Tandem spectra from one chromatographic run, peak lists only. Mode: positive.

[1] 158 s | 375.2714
Peak m/z: 99.0994, 115.0755, 116.0756, 116.0906, 116.1056, 122.0822, 128.1052, 132.0623, 138.1273, 144.0967, 158.1165, 159.1197, 167.0827, 168.1335, 186.1437, 205.0843, 221.9151, 232.9220, 243.0991, 249.0567, 260.9728, 296.2191, 301.7521, 304.9052, 312.8877, 323.8132, 335.1665, 337.1728, 349.2391, 353.0267, 355.1943, 370.9480, 372.2404
Relative: 43, 50, 37, 46, 41, 38, 29, 30, 38, 36, 80, 47, 47, 33, 100, 35, 33, 42, 30, 38, 57, 90, 44, 42, 34, 46, 30, 34, 36, 32, 32, 36, 32

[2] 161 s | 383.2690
Peak m/z: 116.1055, 129.0526, 143.1048, 204.1592, 206.0339, 244.0024, 254.1370, 276.0414, 282.0505, 292.0101, 292.0679, 295.7070, 296.2067, 303.7284, 304.2120, 304.2556, 304.7126, 305.2115, 313.2175, 314.2438, 328.2097, 336.1577, 355.9819, 356.0345, 366.7525, 380.0031, 381.6764
Relative: 7, 8, 6, 13, 6, 6, 8, 6, 9, 7, 6, 6, 7, 8, 100, 8, 42, 15, 7, 8, 6, 7, 7, 7, 7, 6, 7

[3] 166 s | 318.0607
Peak m/z: 108.0611, 120.0290, 153.0684, 167.0699, 170.8454, 172.9346, 190.0894, 196.0046, 196.0798, 196.8969, 197.0951, 200.0303, 202.0839, 208.0265, 213.0900, 215.0343, 223.0160, 225.2797, 256.0059, 256.0948, 257.9990, 273.0196, 275.0054, 276.8098, 277.0729, 287.8675, 297.0699, 299.0283, 301.1063, 301.8283, 304.6726, 311.2922, 315.3172, 316.0347
Relative: 40, 38, 39, 36, 46, 37, 36, 51, 38, 36, 45, 44, 59, 48, 41, 48, 39, 49, 37, 39, 42, 37, 38, 53, 73, 38, 100, 39, 44, 37, 41, 42, 42, 44

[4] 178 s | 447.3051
Peak m/z: 128.0782, 129.0662, 160.9754, 162.9706, 178.9324, 240.9018, 272.1458, 275.0368, 276.0456, 277.0368, 278.0424, 288.0767, 289.1109, 293.0516, 296.9230, 302.1705, 305.8091, 308.0747, 309.7076, 321.2087, 330.8102, 333.1555, 353.1501, 356.2826, 369.1991, 372.0985, 407.8245, 408.8698, 411.4000, 428.4690, 429.3631, 444.2103, 444.2690, 445.2172, 445.3054, 445.7085
Relative: 63, 59, 68, 49, 60, 67, 100, 65, 51, 71, 97, 57, 56, 60, 60, 60, 59, 55, 67, 60, 56, 60, 53, 61, 53, 73, 56, 56, 71, 65, 83, 65, 65, 53, 61, 61

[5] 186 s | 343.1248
Peak m/z: 129.0730, 157.0892, 158.9799, 160.9729, 183.0353, 191.8791, 227.8789, 229.0487, 232.9219, 235.8886, 237.2197, 240.2336, 261.0692, 261.8992, 273.9176, 274.7117, 275.0218, 275.0449, 277.2135, 277.8797, 278.9187, 280.9025, 290.9064, 307.2022, 308.2143, 310.0016, 313.2079, 314.0853, 319.9974, 341.2068, 341.2435
Relative: 78, 80, 82, 55, 59, 76, 57, 72, 59, 95, 74, 55, 75, 61, 71, 53, 66, 61, 64, 54, 53, 74, 50, 64, 100, 72, 61, 50, 55, 61, 59

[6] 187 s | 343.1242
Peak m/z: 119.0523, 173.1387, 200.8752, 207.0329, 221.1392, 223.0397, 225.0438, 229.0457, 237.1033, 240.2321, 251.0859, 252.1554, 263.1725, 263.2048, 268.8345, 275.0449, 280.1761, 280.3193, 280.8925, 291.9763, 297.0189, 302.9698, 303.0564, 311.2043, 311.3166, 312.7575, 317.9899, 323.1971, 324.0101, 326.1084, 327.1979, 341.0557
Relative: 54, 49, 44, 80, 44, 47, 46, 100, 47, 60, 70, 52, 52, 48, 50, 95, 53, 44, 42, 54, 46, 51, 60, 46, 70, 61, 40, 50, 48, 53, 41, 41

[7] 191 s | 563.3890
Peak m/z: 129.9877, 167.0844, 168.0845, 168.9755, 235.1346, 248.1094, 277.0334, 292.1292, 293.1340, 294.1349, 304.9538, 365.0972
Relative: 5, 7, 5, 4, 4, 5, 6, 100, 17, 5, 5, 4

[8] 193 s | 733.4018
Peak m/z: 107.0480, 248.2035, 292.1311, 293.1334, 294.1361, 461.1110, 464.2422, 465.2427, 545.7225, 559.9471, 642.6010
Relative: 4, 4, 100, 29, 10, 4, 19, 6, 4, 5, 5

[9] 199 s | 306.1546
Peak m/z: 115.0169, 128.0668, 129.0751, 141.1362, 158.9749, 159.9722, 160.9724, 161.9764, 192.1987, 196.9971, 200.2467, 218.8698, 219.0405, 227.8785, 242.1660, 260.1119, 262.0052, 265.0799, 275.0376, 276.0444, 277.0363, 285.1025, 286.0674, 289.1884, 291.8265, 304.0786
Relative: 21, 19, 16, 15, 49, 14, 31, 12, 20, 12, 15, 16, 12, 17, 12, 19, 13, 45, 100, 13, 50, 16, 21, 14, 14, 20

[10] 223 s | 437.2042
Peak m/z: 157.0416, 165.9810, 168.9908, 179.1850, 230.0793, 269.1898, 295.9258, 302.8759, 303.1148, 324.2890, 327.8672, 328.8766, 338.8182, 347.0262, 367.8885, 372.9734, 375.8799, 389.2379, 390.1372, 395.1319, 407.1451, 410.3882, 411.3024, 411.4315, 415.2336, 422.3788, 432.8942
Relative: 77, 79, 88, 58, 64, 100, 83, 53, 67, 67, 55, 73, 71, 65, 77, 67, 86, 67, 55, 73, 92, 88, 97, 64, 61, 58, 65

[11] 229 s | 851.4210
Peak m/z: 219.0348, 248.0717, 273.1082, 279.1513, 325.0673, 326.9064, 327.2302, 437.1924, 438.2003, 439.1945, 440.2021, 457.8951, 478.8708, 490.3187, 563.9743, 667.7657, 672.2872, 695.9785, 712.6943, 716.4224, 756.0849, 783.8155, 807.9922, 809.0055, 809.8980, 815.0130, 826.2689, 831.9573, 851.4167
Relative: 7, 9, 7, 9, 7, 7, 7, 100, 22, 5, 9, 9, 9, 9, 7, 8, 8, 7, 6, 6, 8, 6, 13, 9, 7, 8, 10, 8, 11

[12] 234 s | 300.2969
Peak m/z: 123.9620, 125.0142, 135.0764, 163.0313, 166.1297, 170.9100, 189.1329, 193.1928, 202.1231, 208.9395, 211.2146, 230.1034, 231.9328, 241.0816, 243.0242, 243.0738, 245.9670, 252.2667, 253.1355, 253.2719, 254.1463, 254.2795, 257.2526, 258.2509, 262.2563, 265.2628, 270.3203, 275.2523, 276.1442, 282.2786, 283.1037, 283.2821, 284.2396, 294.8623, 297.9312, 298.2506
Relative: 7, 7, 6, 7, 7, 10, 5, 7, 7, 8, 8, 6, 7, 7, 6, 6, 5, 6, 8, 6, 8, 6, 6, 5, 6, 11, 7, 5, 6, 100, 9, 17, 5, 6, 7, 5

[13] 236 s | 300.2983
Peak m/z: 125.0157, 211.2070, 228.9429, 252.2675, 264.2719, 282.2795, 283.2817
Relative: 7, 5, 4, 15, 6, 100, 13

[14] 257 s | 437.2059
Peak m/z: 141.1646, 141.9505, 154.9099, 157.1065, 204.0426, 259.1054, 270.0655, 275.8602, 277.1570, 280.8523, 303.1081, 318.8949, 336.2233, 347.8608, 349.8637, 366.9086, 381.3227, 382.2206, 393.9229, 412.4695, 420.7247, 427.9909
Relative: 93, 61, 79, 74, 70, 74, 65, 63, 75, 88, 74, 63, 74, 98, 89, 100, 67, 82, 86, 86, 65, 72

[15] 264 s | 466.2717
Peak m/z: 208.2015, 212.0543, 216.9142, 224.9841, 272.0375, 285.0456, 293.1299, 307.1987, 338.2004, 347.2120, 350.7986, 358.2943, 370.3658, 374.2660, 375.0169, 381.3852, 387.8580, 390.8179, 403.0374, 405.7619, 406.7764, 407.2173, 408.2202, 409.2379, 424.0123, 425.2308, 425.2775, 425.8414, 427.0575, 428.0406, 428.2053, 441.7815, 451.1007, 464.2818
Relative: 6, 8, 8, 6, 9, 5, 7, 6, 6, 5, 7, 7, 4, 6, 5, 5, 5, 7, 5, 6, 7, 100, 27, 13, 4, 5, 8, 5, 6, 5, 6, 5, 6, 7

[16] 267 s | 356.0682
Peak m/z: 123.0071, 154.0395, 169.9985, 205.1183, 214.2005, 219.0170, 220.0783, 220.9291, 227.9929, 240.9602, 248.1029, 262.0923, 275.0051, 277.0312, 287.8435, 288.9381, 290.0721, 290.9063, 290.9300, 293.9887, 295.1223, 295.1906, 306.9545, 309.2943, 313.2007, 313.3064, 325.0564, 332.8539, 334.9769, 338.0754, 341.3279, 353.1498
Relative: 77, 61, 53, 54, 54, 47, 54, 59, 54, 51, 51, 57, 52, 51, 49, 54, 72, 43, 46, 43, 46, 52, 73, 48, 48, 55, 46, 51, 100, 46, 58, 60

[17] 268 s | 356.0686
Peak m/z: 117.9974, 135.0973, 150.0581, 157.0168, 162.9374, 162.9752, 191.9561, 206.9315, 220.1107, 224.9332, 244.9293, 263.1110, 268.8310, 304.8701, 308.3572, 309.2942, 310.3027, 312.3351, 315.0059, 323.8165, 328.8948, 333.8563, 334.8021, 343.8170, 353.1909, 354.0850
Relative: 70, 53, 100, 62, 73, 52, 81, 58, 70, 51, 86, 67, 63, 49, 70, 69, 73, 62, 60, 52, 58, 56, 52, 88, 85, 48

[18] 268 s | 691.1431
Peak m/z: 356.0580, 357.0604, 358.0547, 359.0572, 360.0536
Relative: 100, 26, 71, 15, 6

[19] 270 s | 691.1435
Peak m/z: 356.0578, 357.0615, 358.0544, 359.0583, 360.0530
Relative: 100, 30, 79, 20, 9

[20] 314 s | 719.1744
Peak m/z: 121.1606, 125.0410, 129.0888, 148.1415, 162.0372, 224.1731, 256.0500, 262.8240, 273.0753, 316.3069, 349.2390, 366.1014, 367.1223, 369.9676, 370.0250, 370.0742, 371.0768, 372.0693, 373.0750, 374.0652, 375.0668, 376.0627, 388.0813, 403.9084, 456.8867, 523.2231, 598.7771, 642.7008, 679.6528, 681.8588
Relative: 6, 5, 6, 6, 5, 5, 5, 4, 5, 4, 6, 4, 5, 6, 5, 100, 46, 80, 17, 8, 4, 4, 4, 7, 4, 5, 5, 4, 5, 4

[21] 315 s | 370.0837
Peak m/z: 126.8360, 155.9566, 162.1360, 171.9939, 194.2092, 206.9316, 218.8551, 250.8524, 273.8977, 275.0777, 282.2610, 287.2835, 289.8994, 307.8719, 308.2595, 309.1333, 313.7678, 317.2344, 317.9542, 321.2155, 323.3012, 327.1437, 328.3070, 329.0031, 336.9132, 339.1554, 339.2213, 340.9641, 341.2433, 343.7617, 354.1599, 362.3878, 362.7970, 365.8044
Relative: 100, 73, 92, 70, 98, 80, 83, 75, 69, 62, 87, 95, 59, 78, 61, 97, 89, 77, 62, 61, 58, 73, 58, 75, 81, 72, 62, 83, 66, 95, 59, 70, 94, 98

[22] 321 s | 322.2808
Peak m/z: 104.0840, 116.0883, 133.0999, 169.7910, 177.1246, 184.8592, 199.0521, 200.8751, 220.1698, 234.8965, 244.0366, 244.9449, 246.7354, 270.9391, 277.0941, 279.0581, 279.1911, 289.9129, 295.1086, 300.0988, 308.1582, 313.2113, 319.2219, 320.2451
Relative: 48, 42, 56, 36, 42, 49, 37, 50, 52, 46, 65, 36, 52, 58, 49, 50, 60, 57, 45, 33, 41, 100, 41, 38

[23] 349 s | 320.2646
Peak m/z: 130.0036, 208.9484, 213.8920, 232.2058, 239.1693, 245.0353, 255.0958, 258.8654, 270.0623, 275.0909, 278.7924, 279.9396, 281.1892, 293.9035, 301.9386, 302.8762, 305.2455, 318.2393
Relative: 19, 23, 22, 21, 27, 23, 23, 23, 21, 21, 27, 21, 24, 26, 20, 23, 26, 100

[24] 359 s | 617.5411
Peak m/z: 217.2277, 223.2446, 228.8047, 276.1544, 285.2235, 287.1621, 288.0393, 297.9074, 317.1707, 317.9897, 319.9439, 320.2545, 320.3212, 321.2576, 322.2623, 371.1662, 386.8985, 392.8339, 393.2086, 417.7796, 451.7598, 454.1521, 479.8116, 486.9148, 502.1334, 506.7715, 526.8196, 541.1259, 559.8618, 572.0298, 609.5545, 615.1126, 615.3060, 615.4399
Relative: 5, 4, 6, 5, 4, 6, 7, 4, 4, 4, 4, 100, 7, 30, 10, 4, 6, 6, 7, 5, 6, 4, 4, 4, 4, 7, 6, 5, 5, 5, 6, 6, 4, 5

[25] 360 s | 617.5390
Peak m/z: 143.9964, 174.9392, 184.0029, 209.0004, 226.9422, 253.0285, 258.8593, 269.8991, 289.3241, 320.2554, 320.6706, 321.2583, 322.2699, 322.6866, 361.1963, 461.3503, 524.1523, 525.4330, 573.3636, 614.3438, 614.3832
Relative: 5, 7, 6, 5, 5, 6, 6, 6, 5, 100, 6, 20, 5, 6, 4, 5, 4, 6, 5, 4, 5

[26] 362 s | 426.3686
Peak m/z: 111.0807, 136.9375, 162.9809, 210.1295, 213.1307, 265.2521, 288.9285, 298.9355, 305.8198, 307.9352, 313.8001, 328.0445, 332.9706, 333.3664, 337.1841, 339.2329, 359.2066, 367.1723, 367.2769, 368.1145, 368.2863, 373.0857, 377.3286, 383.7125, 384.1920, 385.2079, 393.0515, 411.2026, 413.8573, 423.1845, 423.3126, 424.3505
Relative: 74, 48, 57, 47, 47, 99, 86, 54, 59, 61, 43, 49, 44, 59, 44, 51, 63, 62, 52, 57, 47, 47, 56, 67, 100, 76, 47, 47, 47, 68, 60, 51

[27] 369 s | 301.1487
Peak m/z: 147.1165, 173.9064, 184.0431, 207.0517, 207.8799, 243.0864, 245.0780, 246.2293, 247.8773, 256.9323, 258.8109, 258.8877, 259.3072, 260.9404, 264.8338, 276.9583, 280.8622, 282.2777, 283.2713, 290.9198, 291.9794, 299.1929
Relative: 50, 55, 50, 58, 52, 52, 100, 74, 45, 47, 87, 43, 47, 52, 41, 44, 44, 84, 45, 44, 72, 53

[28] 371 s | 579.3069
Peak m/z: 178.9721, 184.0728, 187.9610, 246.0826, 268.1268, 285.9832, 299.1482, 299.8402, 301.1394, 302.1430, 303.1425, 304.2902, 315.8857, 319.1435, 398.2425, 452.8300, 469.8147, 519.0762, 522.5403, 536.1989, 536.7703, 559.7580, 576.3773, 576.4919, 577.3425
Relative: 4, 6, 5, 4, 9, 6, 6, 6, 100, 17, 11, 5, 6, 6, 7, 7, 4, 8, 5, 6, 6, 6, 5, 5, 5

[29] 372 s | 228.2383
Peak m/z: 96.9583, 98.9628, 100.9334, 106.9183, 111.1288, 112.9736, 114.9700, 117.9348, 118.9394, 128.9567, 129.9087, 129.9650, 141.9505, 145.9274, 163.1458, 163.9384, 167.1058, 167.9890, 175.0128, 175.0707, 183.9191, 184.9567, 186.9591, 198.7688, 204.9667
Relative: 39, 39, 100, 44, 34, 32, 59, 55, 35, 85, 28, 41, 34, 86, 53, 39, 44, 37, 47, 41, 35, 38, 85, 43, 41

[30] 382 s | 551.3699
Peak m/z: 156.0783, 166.9436, 186.0903, 188.0347, 188.0619, 226.9546, 227.1914, 230.1125, 243.1204, 272.9632, 278.9882, 320.9016, 329.0498, 332.9117, 395.4207, 430.7651, 463.2016, 465.4007, 479.2579, 480.7922, 486.8618, 488.4697, 507.0086, 523.2954, 528.0986, 531.3669, 547.9733, 548.2760
Relative: 49, 46, 72, 52, 58, 53, 57, 63, 43, 57, 60, 64, 48, 58, 60, 47, 49, 51, 51, 47, 82, 59, 47, 64, 43, 100, 43, 47

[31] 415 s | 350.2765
Peak m/z: 107.0211, 121.0993, 150.0898, 165.1100, 192.9221, 194.1161, 194.1371, 197.9532, 209.0404, 209.9849, 210.1146, 214.8298, 218.8992, 222.9355, 226.9577, 232.8822, 278.1050, 286.8755, 296.8712, 300.9091, 304.2599, 305.2602, 309.2067, 310.8496, 312.2542, 323.8845, 328.8587, 334.2890, 337.9656, 348.0426, 348.1131, 348.2382, 348.2950, 348.3953
Relative: 10, 15, 17, 32, 20, 49, 19, 16, 10, 11, 14, 13, 16, 12, 15, 10, 17, 13, 17, 10, 100, 11, 14, 10, 15, 13, 15, 13, 11, 16, 15, 11, 13, 16

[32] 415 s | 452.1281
Peak m/z: 147.1068, 149.0265, 184.0809, 243.1795, 285.2772, 306.8987, 307.8613, 317.1033, 323.2403, 338.1924, 372.2861, 373.1657, 380.1348, 383.9144, 385.1784, 389.3794, 389.8113, 391.2818, 413.1728, 415.1243, 416.2682, 419.2528, 420.4962, 428.1926, 450.1754
Relative: 81, 59, 100, 84, 51, 72, 65, 87, 68, 53, 84, 71, 82, 82, 69, 62, 59, 66, 85, 82, 65, 76, 94, 69, 71

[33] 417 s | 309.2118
Peak m/z: 105.0708, 112.0219, 148.0398, 149.0218, 150.0192, 161.0954, 179.0468, 183.0648, 186.8745, 196.7683, 201.0810, 217.0401, 221.1510, 223.1109, 227.9509, 230.1097, 232.1058, 235.1619, 265.1099, 269.9839, 270.8836, 277.0323, 279.0316, 279.2244, 288.9179, 292.9867, 294.2754, 296.8919, 307.1593, 307.1951
Relative: 44, 34, 41, 48, 46, 44, 44, 48, 49, 40, 37, 60, 86, 38, 49, 38, 54, 42, 41, 53, 44, 100, 38, 46, 36, 47, 34, 49, 58, 37

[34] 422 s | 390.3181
Peak m/z: 101.0577, 109.0363, 129.0932, 149.0460, 167.0337, 173.0417, 184.0648, 223.0574, 227.0716, 231.8209, 250.9186, 262.9949, 271.2962, 274.0294, 276.0354, 278.0454, 280.8723, 280.8969, 286.8588, 294.9241, 305.8088, 305.9828, 316.2289, 322.2860, 327.8350, 343.1902, 349.1794, 364.1321, 365.8729, 367.7590, 370.8022, 373.8425, 378.9721, 387.7442
Relative: 60, 98, 100, 60, 76, 95, 90, 63, 66, 58, 94, 68, 58, 73, 65, 66, 82, 79, 73, 69, 74, 76, 63, 79, 82, 60, 68, 68, 68, 76, 60, 58, 74, 76

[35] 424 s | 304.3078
Peak m/z: 143.0119, 158.9623, 179.8729, 200.1735, 216.8700, 218.8992, 220.9320, 221.9800, 237.8818, 241.0806, 243.0554, 245.8892, 253.9150, 275.0380, 281.8600, 288.1777, 302.1252, 302.2452, 302.2946
Relative: 59, 71, 59, 71, 74, 85, 57, 66, 57, 57, 56, 90, 82, 85, 66, 100, 82, 46, 99

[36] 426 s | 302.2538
Peak m/z: 137.1283, 150.8073, 156.8898, 192.9139, 203.0692, 203.9035, 209.7977, 217.7530, 222.0691, 240.1026, 245.0976, 262.8692, 265.2421, 265.9749, 268.7888, 278.9652, 282.2729, 283.2852, 284.2266, 289.9977, 290.7775, 300.6713
Relative: 92, 100, 68, 80, 85, 68, 67, 73, 60, 93, 82, 80, 68, 83, 72, 75, 42, 88, 70, 97, 85, 62

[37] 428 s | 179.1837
Peak m/z: 96.9857, 108.1293, 117.9370, 121.8690, 128.9600, 134.0013, 134.9426, 142.0184, 145.9294, 152.0387, 160.1119, 166.0505, 167.9014, 169.1127, 169.1962, 170.0453, 172.8508, 174.1296, 177.0214
Relative: 41, 28, 34, 36, 31, 34, 27, 40, 43, 27, 41, 26, 30, 100, 17, 25, 43, 38, 27

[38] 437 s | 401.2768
Peak m/z: 97.0660, 139.0054, 157.0118, 160.9476, 183.0890, 189.1632, 199.1195, 205.8370, 217.0313, 222.2351, 235.1283, 237.9648, 259.1552, 264.9634, 276.1346, 311.2849, 321.2156, 337.9072, 344.1935, 353.8718, 355.3254, 362.0358, 365.1579, 388.0812, 392.6605, 396.1572, 397.4174, 398.2586, 399.2060, 399.2339, 399.2717, 399.3083
Relative: 44, 33, 85, 45, 45, 35, 62, 51, 52, 48, 35, 48, 46, 32, 46, 39, 49, 39, 46, 31, 39, 41, 31, 39, 37, 33, 36, 33, 32, 44, 37, 100

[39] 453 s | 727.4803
Peak m/z: 127.8822, 184.0723, 232.9247, 271.1453, 280.7455, 285.9394, 289.1375, 311.2390, 335.7600, 371.7564, 373.0618, 374.2424, 374.3009, 375.2574, 375.3047, 376.3096, 451.8060, 464.2169, 558.2574, 591.1627, 600.2817, 602.5065, 639.8743, 683.4435, 686.4896, 687.7881, 725.3983, 725.4370
Relative: 8, 8, 8, 7, 6, 6, 7, 8, 6, 6, 5, 8, 100, 6, 36, 12, 6, 8, 5, 6, 6, 8, 5, 6, 7, 6, 5, 5

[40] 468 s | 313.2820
Peak m/z: 121.0949, 135.0396, 139.0735, 152.1466, 154.1285, 161.0965, 172.0331, 185.1434, 191.9121, 204.9588, 221.2220, 227.9509, 239.1478, 239.2339, 241.8660, 243.1238, 252.1492, 270.1800, 275.8901, 276.2537, 285.2572, 288.0799, 288.9078, 291.0896, 295.2009, 297.1491, 301.2510, 303.9990, 307.8545, 311.1164, 311.1635, 311.2072, 311.2541
Relative: 28, 36, 27, 32, 32, 100, 32, 32, 29, 24, 27, 34, 28, 73, 32, 29, 30, 39, 27, 27, 35, 26, 36, 28, 32, 47, 31, 36, 25, 34, 75, 33, 46

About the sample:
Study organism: Homo sapiens
Acquired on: maXis
Preparation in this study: Samples extracted with ethyl acetate or methanol; analysed by LC-MS/MS on a maXis qTOF instrument.
Study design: Tandem MS dataset of lung samples from cystic fibrosis patients, extracted with ethyl acetate or methanol. The design compares the two extraction solvents across samples.
Clinical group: cystic fibrosis
Extract: ethyl acetate
Dataset: Lung cysticFibrosis tandemMS
